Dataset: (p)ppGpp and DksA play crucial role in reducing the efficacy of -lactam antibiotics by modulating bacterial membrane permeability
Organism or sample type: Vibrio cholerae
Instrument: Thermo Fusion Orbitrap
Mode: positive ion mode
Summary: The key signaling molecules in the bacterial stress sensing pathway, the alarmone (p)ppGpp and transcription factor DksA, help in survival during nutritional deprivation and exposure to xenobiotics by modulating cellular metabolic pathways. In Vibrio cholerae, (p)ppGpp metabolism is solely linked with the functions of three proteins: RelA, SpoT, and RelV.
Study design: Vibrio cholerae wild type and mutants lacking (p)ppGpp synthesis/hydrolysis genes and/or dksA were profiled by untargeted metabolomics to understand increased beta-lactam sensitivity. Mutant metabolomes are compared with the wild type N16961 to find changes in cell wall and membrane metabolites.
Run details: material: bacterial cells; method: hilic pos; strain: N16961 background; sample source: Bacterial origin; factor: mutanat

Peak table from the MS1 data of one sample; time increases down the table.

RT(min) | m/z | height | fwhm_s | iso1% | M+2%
17.01 | 352.7619 | 4.6e3 | 99 | - | -
17.04 | 164.1363 | 7.6e3 | 67 | - | -
17.07 | 219.0176 | 1.0e4 | 163 | - | -
17.07 | 158.9965 | 9.6e3 | 174 | - | -
17.07 | 81.0700 | 7.3e3 | 245 | - | -
17.07 | 155.1431 | 6.2e3 | 110 | - | -
17.10 | 259.2129 | 1.6e4 | 71 | - | -
17.10 | 256.2635 | 9.2e3 | 115 | - | -
17.13 | 185.0463 | 4.8e3 | 34 | - | -
17.13 | 158.0965 | 4.6e3 | 34 | - | -
17.13 | 360.7171 | 4.6e3 | 57 | - | -
17.16 | 195.1228 | 9.7e3 | 28 | - | -
17.16 | 139.0503 | 9.5e3 | 110 | - | -
17.16 | 429.0890 | 8.7e3 | 129 | - | -
17.16 | 348.3110 | 5.8e3 | 11 | - | -
17.16 | 87.0442 | 5.6e3 | 46 | - | -
17.16 | 252.9188 | 5.2e3 | 66 | - | -
17.19 | 176.0231 | 1.0e4 | 231 | - | -
17.22 | 159.1128 | 8.8e3 | 144 | - | -
17.25 | 158.0125 | 4.2e4 | 523 | - | -
17.28 | 116.0166 | 1.0e4 | 301 | - | -
17.28 | 169.1223 | 5.8e3 | 186 | - | -
17.28 | 113.0710 | 5.8e3 | 12 | - | -
17.31 | 297.1688 | 2.5e4 | 60 | 14 | -
17.31 | 234.2428 | 1.1e4 | 138 | - | -
17.31 | 219.1744 | 6.3e3 | 121 | - | -
17.34 | 408.7230 | 5.2e3 | 73 | - | -
17.34 | 294.2915 | 4.7e3 | 37 | - | -
17.40 | 298.2207 | 5.3e3 | 78 | - | -
17.43 | 309.2466 | 6.4e3 | 28 | - | -
17.46 | 466.1487 | 6.1e3 | 76 | - | -
17.46 | 126.0550 | 4.7e3 | 145 | - | -
17.52 | 98.9755 | 1.1e4 | 392 | - | -
17.52 | 202.0560 | 8.9e3 | 90 | - | -
17.55 | 483.0760 | 1.6e4 | 246 | - | -
17.55 | 186.0430 | 6.1e3 | 90 | - | -
17.57 | 111.1169 | 1.4e4 | 312 | - | -
17.57 | 371.1013 | 1.1e4 | 176 | - | -
17.60 | 195.1226 | 6.9e3 | 7 | - | -
17.63 | 320.7220 | 5.2e3 | 199 | - | -
